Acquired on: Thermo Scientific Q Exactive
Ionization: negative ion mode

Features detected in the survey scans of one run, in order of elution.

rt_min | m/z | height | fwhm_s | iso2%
2.95 | 467.314 | 3.2e5 | 3 | 34
2.95 | 146.024 | 2.9e5 | 7 | -
2.95 | 436.215 | 2.3e5 | 5 | -
2.95 | 504.242 | 1.6e5 | 4 | -
2.95 | 427.031 | 1.1e5 | 3 | -
2.95 | 408.184 | 4.0e5 | 4 | -
2.95 | 857.517 | 3.8e5 | 3 | 23
2.95 | 277.015 | 2.7e5 | 3 | -
2.95 | 166.062 | 2.3e5 | 8 | -
2.95 | 365.015 | 2.0e5 | 3 | -
2.95 | 764.522 | 1.7e5 | 3 | -
2.95 | 279.012 | 1.2e5 | 2 | -
2.95 | 377.173 | 1.0e5 | 5 | -
2.96 | 192.066 | 8.5e5 | 8 | -
2.96 | 412.216 | 5.3e5 | 4 | -
2.96 | 194.057 | 2.2e5 | 4 | -
2.96 | 384.185 | 1.7e5 | 4 | -
2.96 | 738.506 | 1.7e5 | 3 | -
2.96 | 299.026 | 7.2e5 | 5 | -
2.96 | 353.013 | 3.8e5 | 4 | 48
2.97 | 300.025 | 1.5e5 | 5 | -
2.97 | 267.113 | 1.2e5 | 4 | -
2.97 | 301.023 | 1.0e5 | 4 | -
2.97 | 160.043 | 1.9e5 | 8 | -
2.97 | 99.045 | 1.4e5 | 12 | -
2.97 | 337.215 | 1.2e5 | 4 | -
2.97 | 199.097 | 1.2e5 | 12 | -
2.98 | 242.176 | 6.4e5 | 4 | -
2.98 | 101.061 | 4.3e5 | 189 | -
2.98 | 354.134 | 2.0e5 | 3 | -
2.98 | 231.123 | 1.3e5 | 6 | -
2.98 | 113.061 | 1.0e5 | 9 | -
2.98 | 917.537 | 1.0e5 | 4 | -
2.98 | 661.275 | 8.6e5 | 5 | -
2.98 | 530.279 | 8.4e5 | 6 | -
2.98 | 427.169 | 3.6e5 | 6 | -
2.98 | 285.207 | 3.5e5 | 5 | -
2.98 | 451.213 | 2.2e5 | 4 | -
2.98 | 342.134 | 1.8e5 | 3 | -
2.98 | 332.151 | 1.7e5 | 3 | -
2.98 | 340.174 | 1.5e5 | 3 | -
2.98 | 400.180 | 1.4e5 | 5 | -
2.98 | 369.228 | 1.3e5 | 5 | -
2.98 | 454.284 | 1.2e5 | 5 | -
2.98 | 343.142 | 1.2e5 | 2 | -
2.98 | 301.121 | 1.1e5 | 6 | -
2.98 | 319.176 | 1.1e5 | 5 | -
2.98 | 228.044 | 1.0e5 | 8 | -
2.98 | 245.139 | 1.0e5 | 6 | -
2.99 | 331.142 | 6.1e5 | 3 | -
2.99 | 568.267 | 4.8e5 | 5 | -
2.99 | 87.045 | 3.5e5 | 70 | -
2.99 | 621.300 | 3.1e5 | 5 | -
2.99 | 571.288 | 2.4e5 | 5 | -
2.99 | 477.282 | 1.9e5 | 4 | -
2.99 | 889.577 | 1.2e5 | 9 | -
2.99 | 283.050 | 1.1e5 | 11 | -
2.99 | 190.050 | 1.1e5 | 15 | -
2.99 | 344.150 | 1.0e5 | 3 | -
2.99 | 643.288 | 3.3e5 | 5 | -
2.99 | 465.305 | 2.5e5 | 7 | -
2.99 | 620.335 | 2.2e5 | 5 | -
2.99 | 437.267 | 1.8e5 | 5 | -
2.99 | 933.531 | 1.7e5 | 5 | -
2.99 | 496.267 | 1.6e5 | 5 | -
2.99 | 645.304 | 1.6e5 | 4 | -
2.99 | 545.271 | 1.4e5 | 4 | -
2.99 | 597.304 | 1.3e5 | 5 | -
2.99 | 514.671 | 1.3e5 | 8 | -
2.99 | 299.186 | 1.2e5 | 8 | -
2.99 | 433.235 | 1.2e5 | 5 | -
2.99 | 243.179 | 1.1e5 | 4 | -
3.00 | 568.361 | 6.0e5 | 5 | -
3.00 | 508.340 | 5.3e5 | 6 | -
3.00 | 317.161 | 2.3e5 | 9 | -
3.00 | 305.160 | 1.9e5 | 5 | -
3.00 | 525.664 | 1.8e5 | 6 | -
3.00 | 367.213 | 1.8e5 | 7 | -
3.00 | 582.825 | 1.2e5 | 4 | -
3.00 | 680.414 | 1.2e5 | 5 | -
3.00 | 570.340 | 1.2e5 | 4 | -
3.00 | 537.664 | 1.2e5 | 7 | -
3.00 | 428.211 | 1.1e5 | 6 | -
3.00 | 606.284 | 1.1e5 | 5 | -
3.00 | 361.181 | 1.1e5 | 4 | -
3.00 | 594.340 | 1.0e5 | 3 | -
3.00 | 595.288 | 4.6e5 | 5 | -
3.00 | 257.176 | 2.6e5 | 5 | -
3.00 | 531.282 | 2.3e5 | 6 | -
3.00 | 634.316 | 1.8e5 | 5 | -
3.00 | 157.087 | 1.7e5 | 16 | -
3.00 | 524.657 | 1.5e5 | 5 | -
3.00 | 569.271 | 1.4e5 | 6 | -
3.00 | 608.300 | 1.2e5 | 6 | -
3.00 | 890.584 | 1.1e5 | 7 | -
3.01 | 604.323 | 7.3e5 | 5 | -
3.01 | 476.278 | 6.7e5 | 5 | -
3.01 | 525.281 | 6.6e5 | 5 | -
3.01 | 533.301 | 5.7e5 | 6 | -
3.01 | 478.294 | 4.6e5 | 6 | -
3.01 | 544.267 | 3.8e5 | 5 | -
3.01 | 528.309 | 2.7e5 | 5 | -
3.01 | 663.290 | 2.6e5 | 5 | -
3.01 | 504.310 | 2.0e5 | 5 | -
3.01 | 633.303 | 2.0e5 | 5 | -
3.01 | 838.559 | 1.9e5 | 8 | -
3.01 | 225.007 | 1.9e5 | 12 | -
3.01 | 485.091 | 1.9e5 | 5 | -
3.01 | 409.236 | 1.8e5 | 5 | -
3.01 | 498.264 | 1.7e5 | 8 | -
3.01 | 552.330 | 1.6e5 | 5 | -
3.01 | 598.372 | 1.5e5 | 4 | -
3.01 | 426.195 | 1.5e5 | 4 | -
3.01 | 628.325 | 1.4e5 | 4 | -
3.01 | 618.341 | 1.2e5 | 4 | -
3.01 | 171.056 | 1.2e5 | 24 | -
3.01 | 606.377 | 1.1e5 | 5 | -
3.01 | 457.235 | 1.0e5 | 6 | -
3.01 | 681.355 | 1.0e5 | 5 | -
3.01 | 506.324 | 9.9e4 | 5 | -
3.02 | 285.126 | 1.7e5 | 6 | -
3.02 | 185.082 | 1.5e5 | 11 | -
3.02 | 245.093 | 1.2e5 | 10 | -
3.02 | 178.051 | 1.8e5 | 9 | -
3.02 | 200.050 | 1.8e5 | 10 | -
3.02 | 146.028 | 1.7e5 | 7 | -
3.02 | 319.026 | 1.5e5 | 15 | -
3.02 | 814.516 | 1.5e5 | 9 | -
3.02 | 697.356 | 1.4e5 | 5 | -
3.02 | 440.162 | 1.3e5 | 5 | -
3.02 | 622.307 | 1.1e5 | 4 | -
3.03 | 204.066 | 7.3e5 | 7 | -
3.03 | 632.300 | 5.3e5 | 5 | -
3.03 | 462.286 | 3.8e5 | 7 | -
3.03 | 544.317 | 2.3e5 | 5 | -
3.03 | 888.574 | 2.1e5 | 8 | -
3.03 | 605.365 | 2.0e5 | 4 | -
3.03 | 540.330 | 1.9e5 | 5 | -
3.03 | 596.392 | 1.7e5 | 5 | -
3.03 | 466.293 | 1.5e5 | 5 | -
3.03 | 474.146 | 1.5e5 | 7 | -
3.03 | 231.077 | 1.3e5 | 12 | -
3.03 | 864.529 | 1.2e5 | 9 | -
3.03 | 581.937 | 1.0e5 | 2 | -
3.03 | 814.558 | 9.9e4 | 8 | -
3.03 | 951.543 | 9.9e4 | 5 | -
3.03 | 464.301 | 7.8e5 | 8 | -
3.03 | 158.082 | 3.6e5 | 6 | -
3.03 | 255.141 | 1.5e5 | 5 | -
3.03 | 488.091 | 1.4e5 | 8 | -
3.03 | 171.066 | 1.1e5 | 12 | -
3.03 | 454.111 | 1.0e5 | 5 | -
3.04 | 172.098 | 7.1e5 | 6 | -
3.04 | 224.165 | 2.0e5 | 16 | -
3.04 | 99.009 | 1.7e5 | 13 | -
3.04 | 215.092 | 1.3e5 | 13 | -
3.04 | 159.056 | 7.9e5 | 11 | -
3.04 | 130.087 | 5.6e5 | 38 | -
3.04 | 143.071 | 1.4e5 | 22 | -
3.04 | 307.112 | 1.3e5 | 6 | -
3.04 | 152.035 | 1.1e5 | 70 | -
3.04 | 117.055 | 1.0e5 | 14 | -
3.05 | 98.025 | 3.9e5 | 19 | -
3.05 | 98.967 | 2.2e5 | 29 | -
3.05 | 96.970 | 5.9e5 | 28 | -
3.06 | 147.066 | 3.9e5 | 6 | -
3.06 | 73.029 | 8.8e5 | 53 | -
3.07 | 515.102 | 4.4e5 | 6 | -
3.07 | 103.040 | 2.3e5 | 10 | -
3.07 | 335.171 | 1.2e5 | 10 | -
3.07 | 294.032 | 3.9e5 | 13 | -
3.07 | 518.101 | 2.9e5 | 7 | -
3.07 | 398.104 | 1.6e5 | 14 | -
3.07 | 296.029 | 1.5e5 | 13 | -
3.07 | 313.099 | 1.4e5 | 14 | -
3.08 | 75.008 | 5.0e5 | 43 | -
3.08 | 100.004 | 3.7e5 | 15 | -
3.08 | 309.043 | 3.2e5 | 9 | -
3.08 | 184.025 | 1.8e5 | 23 | -
3.08 | 259.039 | 1.7e5 | 13 | -
3.08 | 242.103 | 1.6e5 | 14 | -
3.08 | 262.041 | 1.4e5 | 10 | -
3.08 | 311.040 | 1.1e5 | 8 | -
3.08 | 794.529 | 1.0e5 | 10 | -
3.08 | 303.146 | 2.3e5 | 11 | -
3.09 | 261.055 | 5.4e5 | 18 | -
3.09 | 273.066 | 4.7e5 | 8 | -
3.09 | 180.078 | 3.6e5 | 12 | -
3.09 | 260.044 | 3.6e5 | 13 | -
3.09 | 345.087 | 3.5e5 | 13 | -
3.10 | 286.050 | 2.0e5 | 12 | -
3.10 | 226.083 | 1.5e5 | 15 | -
3.10 | 220.971 | 1.4e5 | 9 | -
3.10 | 166.018 | 1.4e5 | 10 | -
3.10 | 274.050 | 1.3e5 | 13 | -
3.11 | 195.976 | 1.3e5 | 5 | -
3.12 | 135.894 | 2.7e5 | 19 | -
3.13 | 210.931 | 1.9e5 | 12 | -
3.13 | 248.034 | 1.4e5 | 8 | -
3.13 | 96.922 | 1.3e5 | 46 | -
3.13 | 115.003 | 1.3e5 | 18 | -
3.13 | 94.925 | 7.7e5 | 47 | -
3.13 | 136.891 | 7.5e5 | 19 | -
3.13 | 134.047 | 7.3e5 | 50 | -
3.13 | 116.071 | 2.6e5 | 35 | -
3.13 | 116.972 | 1.7e5 | 32 | -
3.13 | 132.900 | 1.3e5 | 18 | -
3.13 | 155.865 | 1.2e5 | 12 | -
3.13 | 111.020 | 1.1e5 | 43 | -
3.14 | 105.989 | 1.7e5 | 16 | -
3.14 | 278.975 | 1.6e5 | 21 | -
3.14 | 130.957 | 1.6e5 | 20 | -
3.14 | 227.067 | 1.5e5 | 17 | -
3.15 | 276.978 | 4.1e5 | 20 | -
3.15 | 208.934 | 4.9e5 | 12 | -
3.15 | 371.104 | 1.5e5 | 18 | -
3.15 | 304.107 | 1.0e5 | 18 | -
3.16 | 341.032 | 2.7e5 | 17 | -
3.16 | 95.952 | 1.4e5 | 15 | -
3.17 | 175.001 | 3.5e5 | 17 | -
3.17 | 256.039 | 2.8e5 | 15 | -
3.17 | 265.037 | 2.2e5 | 16 | -
3.17 | 275.981 | 1.0e5 | 17 | -
3.17 | 305.056 | 4.6e5 | 17 | -
3.17 | 272.034 | 2.8e5 | 15 | -
3.17 | 225.051 | 2.2e5 | 17 | -
3.17 | 252.978 | 2.0e5 | 13 | -
3.17 | 300.067 | 1.5e5 | 18 | -
3.17 | 221.030 | 1.3e5 | 17 | -
3.17 | 250.019 | 1.3e5 | 27 | -
3.17 | 343.029 | 1.1e5 | 16 | -
3.18 | 110.975 | 4.5e5 | 18 | -
3.18 | 153.868 | 2.1e5 | 12 | -
3.18 | 330.919 | 1.4e5 | 14 | -
3.18 | 119.947 | 1.1e5 | 15 | -
3.20 | 164.836 | 4.9e5 | 2 | -
3.20 | 201.802 | 2.1e5 | 9 | -
3.20 | 158.846 | 1.1e5 | 2 | -
3.20 | 196.994 | 1.8e5 | 14 | -
3.20 | 314.975 | 1.3e5 | 14 | -
3.21 | 120.016 | 1.0e5 | 44 | -
3.21 | 246.007 | 1.0e5 | 22 | -
3.22 | 250.981 | 4.9e5 | 13 | -
3.22 | 293.028 | 3.1e5 | 10 | -
3.22 | 99.006 | 1.3e5 | 20 | -
3.22 | 295.025 | 1.3e5 | 8 | -
3.25 | 156.990 | 1.4e5 | 46 | -
3.29 | 216.981 | 3.8e5 | 8 | -
3.29 | 153.981 | 2.0e5 | 60 | -
3.31 | 512.268 | 3.7e5 | 14 | -
3.31 | 762.507 | 1.1e5 | 13 | -
3.36 | 890.589 | 1.1e5 | 10 | -
3.36 | 840.531 | 5.3e5 | 9 | -
3.36 | 892.605 | 1.4e5 | 15 | -
3.37 | 868.605 | 4.7e5 | 15 | -
3.37 | 818.530 | 4.0e5 | 9 | 15
3.37 | 843.551 | 1.3e5 | 12 | -
3.37 | 169.017 | 1.1e5 | 36 | -
3.39 | 842.546 | 2.4e5 | 12 | -
3.39 | 239.059 | 1.6e5 | 18 | -
3.39 | 814.515 | 1.2e5 | 9 | -
3.39 | 166.018 | 1.1e5 | 9 | -
3.39 | 172.098 | 1.6e5 | 7 | -
3.40 | 792.531 | 4.3e5 | 9 | 41
3.40 | 844.560 | 2.4e5 | 13 | 41
3.40 | 530.278 | 1.2e5 | 8 | -
3.40 | 158.082 | 1.1e5 | 7 | -
3.40 | 816.574 | 8.0e5 | 11 | -
3.41 | 814.559 | 1.0e5 | 12 | -
3.42 | 869.609 | 2.3e5 | 14 | -
3.42 | 112.985 | 1.1e5 | 106 | -
3.43 | 619.288 | 1.1e5 | 6 | -
3.43 | 480.309 | 1.7e5 | 6 | -
3.43 | 500.278 | 1.5e5 | 6 | -
3.44 | 452.278 | 1.3e5 | 6 | -
3.45 | 818.584 | 1.0e5 | 10 | -
3.45 | 464.301 | 1.1e5 | 6 | -
3.46 | 241.073 | 2.8e5 | 7 | -
3.46 | 558.332 | 2.3e5 | 6 | 32
3.46 | 578.301 | 1.5e5 | 6 | 32
3.46 | 218.103 | 1.4e5 | 12 | -
3.46 | 578.345 | 1.2e5 | 6 | -
3.46 | 233.002 | 1.2e5 | 7 | -
3.47 | 582.377 | 5.3e5 | 6 | 6
3.47 | 602.345 | 2.9e5 | 6 | -
3.47 | 242.078 | 1.1e5 | 11 | -
3.47 | 554.346 | 3.7e5 | 6 | -
3.47 | 313.099 | 1.8e5 | 7 | -
3.47 | 530.301 | 1.8e5 | 6 | -
3.48 | 95.025 | 6.9e5 | 34 | -
3.48 | 241.012 | 1.2e5 | 7 | -
3.48 | 303.146 | 1.1e5 | 6 | -
3.48 | 108.996 | 2.1e5 | 28 | -
3.51 | 293.028 | 2.5e5 | 8 | -
3.51 | 295.025 | 1.0e5 | 8 | -
3.52 | 250.981 | 4.6e5 | 10 | -
3.52 | 252.978 | 1.8e5 | 10 | -
3.53 | 172.957 | 1.7e5 | 16 | -
3.53 | 196.994 | 1.4e5 | 13 | -
3.53 | 210.931 | 1.7e5 | 11 | -
3.53 | 95.980 | 1.1e5 | 19 | -
3.55 | 208.934 | 4.4e5 | 12 | -
3.56 | 76.970 | 2.7e5 | 36 | -
3.59 | 225.026 | 1.1e5 | 19 | -
3.62 | 128.999 | 2.4e5 | 33 | -
3.62 | 330.919 | 1.5e5 | 21 | -
3.64 | 130.996 | 1.6e5 | 30 | -
3.76 | 292.622 | 1.3e5 | 19 | -
3.77 | 119.976 | 2.7e5 | 55 | -
3.77 | 286.622 | 1.1e5 | 19 | -
3.78 | 279.614 | 5.6e5 | 23 | -
3.81 | 158.124 | 1.1e5 | 2 | -
3.81 | 278.606 | 1.0e5 | 26 | -
3.82 | 280.115 | 1.8e5 | 24 | -
3.84 | 106.041 | 2.0e5 | 1 | -
3.85 | 157.998 | 1.3e5 | 4 | -
3.88 | 135.971 | 3.0e5 | 76 | -
3.88 | 280.622 | 1.6e5 | 18 | -
3.88 | 157.996 | 1.2e5 | 3 | -
3.89 | 130.066 | 2.6e5 | 32 | -
3.90 | 138.875 | 1.1e5 | 40 | -
3.91 | 186.103 | 5.4e5 | 153 | -
3.91 | 136.877 | 1.2e5 | 40 | -
3.94 | 158.124 | 1.3e5 | 6 | -
3.96 | 157.998 | 1.4e5 | 5 | -
4.00 | 221.104 | 1.1e5 | 46 | -
4.00 | 135.045 | 4.1e5 | 89 | -
4.01 | 116.893 | 1.0e5 | 32 | -
4.03 | 241.217 | 1.2e5 | 14 | -
4.04 | 227.201 | 2.9e5 | 15 | -
4.04 | 447.134 | 1.9e5 | 9 | -
4.05 | 83.025 | 3.8e5 | 38 | -
4.06 | 158.125 | 1.0e5 | 3 | -
4.07 | 365.246 | 1.9e5 | 30 | -
4.07 | 208.985 | 1.8e5 | 24 | -
4.08 | 157.997 | 1.0e5 | 2 | -
4.10 | 221.154 | 1.6e5 | 13 | -
4.11 | 253.123 | 1.3e5 | 11 | -
4.13 | 329.152 | 6.7e5 | 13 | 35
4.13 | 294.179 | 5.1e5 | 12 | -
4.13 | 190.007 | 1.1e5 | 22 | -
4.13 | 160.040 | 1.4e5 | 36 | -
4.15 | 199.170 | 4.0e5 | 15 | -
4.15 | 236.105 | 2.2e5 | 12 | -
4.15 | 295.609 | 2.5e5 | 18 | -
4.16 | 161.009 | 5.5e5 | 26 | -
4.16 | 159.029 | 2.6e5 | 16 | -
4.17 | 197.038 | 1.0e5 | 41 | -
4.17 | 242.122 | 1.7e5 | 8 | -
4.19 | 244.137 | 2.0e5 | 7 | -
4.20 | 264.008 | 2.0e5 | 20 | -
4.21 | 223.996 | 4.5e5 | 13 | 34
4.21 | 287.611 | 1.0e5 | 21 | -
4.22 | 118.001 | 2.2e5 | 210 | -
4.22 | 235.181 | 1.2e5 | 9 | -
4.23 | 116.004 | 3.3e5 | 210 | -
4.23 | 171.139 | 4.2e5 | 15 | -
4.24 | 172.040 | 3.5e5 | 13 | -
4.24 | 190.014 | 2.5e5 | 20 | -
4.25 | 106.041 | 2.0e5 | 10 | -
4.25 | 155.107 | 1.1e5 | 8 | -
4.27 | 179.035 | 4.7e5 | 9 | -
4.27 | 183.066 | 1.8e5 | 23 | -
4.27 | 145.040 | 1.0e5 | 15 | -
4.28 | 177.040 | 2.6e5 | 12 | -
4.28 | 417.231 | 1.7e5 | 9 | -
4.28 | 107.050 | 1.6e5 | 13 | -
4.28 | 167.035 | 1.2e5 | 11 | -
4.28 | 365.117 | 1.2e5 | 8 | -
4.28 | 200.050 | 1.2e5 | 10 | -
4.29 | 148.040 | 4.3e5 | 127 | -
4.29 | 556.276 | 3.1e5 | 6 | -
4.29 | 143.107 | 8.4e5 | 9 | -
4.30 | 333.091 | 1.4e5 | 8 | -
4.31 | 202.090 | 5.8e5 | 6 | -
4.31 | 509.288 | 1.0e5 | 6 | -
4.31 | 554.316 | 1.2e5 | 7 | -
4.31 | 531.272 | 1.2e5 | 6 | -
4.31 | 429.337 | 1.1e5 | 5 | -
4.32 | 129.092 | 3.8e5 | 10 | -
4.32 | 507.272 | 2.4e5 | 6 | -
4.32 | 381.192 | 1.8e5 | 7 | -
4.32 | 512.268 | 8.6e5 | 9 | -
4.32 | 265.075 | 6.5e5 | 6 | 4
4.32 | 267.090 | 4.1e5 | 6 | 6
4.32 | 345.087 | 1.2e5 | 12 | -
4.33 | 255.052 | 3.7e5 | 4 | -
4.34 | 762.507 | 4.4e5 | 4 | -
4.34 | 334.252 | 2.9e5 | 4 | 32
4.34 | 358.296 | 1.7e5 | 4 | -
4.34 | 738.507 | 3.0e5 | 4 | 15
4.34 | 764.522 | 2.5e5 | 4 | -
4.34 | 215.015 | 1.7e5 | 8 | -
4.34 | 766.538 | 1.6e5 | 4 | -
4.34 | 467.155 | 1.0e5 | 7 | -
4.35 | 888.529 | 1.0e5 | 4 | 53
4.36 | 192.066 | 1.3e5 | 11 | -
4.36 | 261.034 | 1.3e5 | 4 | -
4.36 | 426.185 | 1.2e5 | 5 | 34
4.37 | 71.013 | 5.9e5 | 38 | -
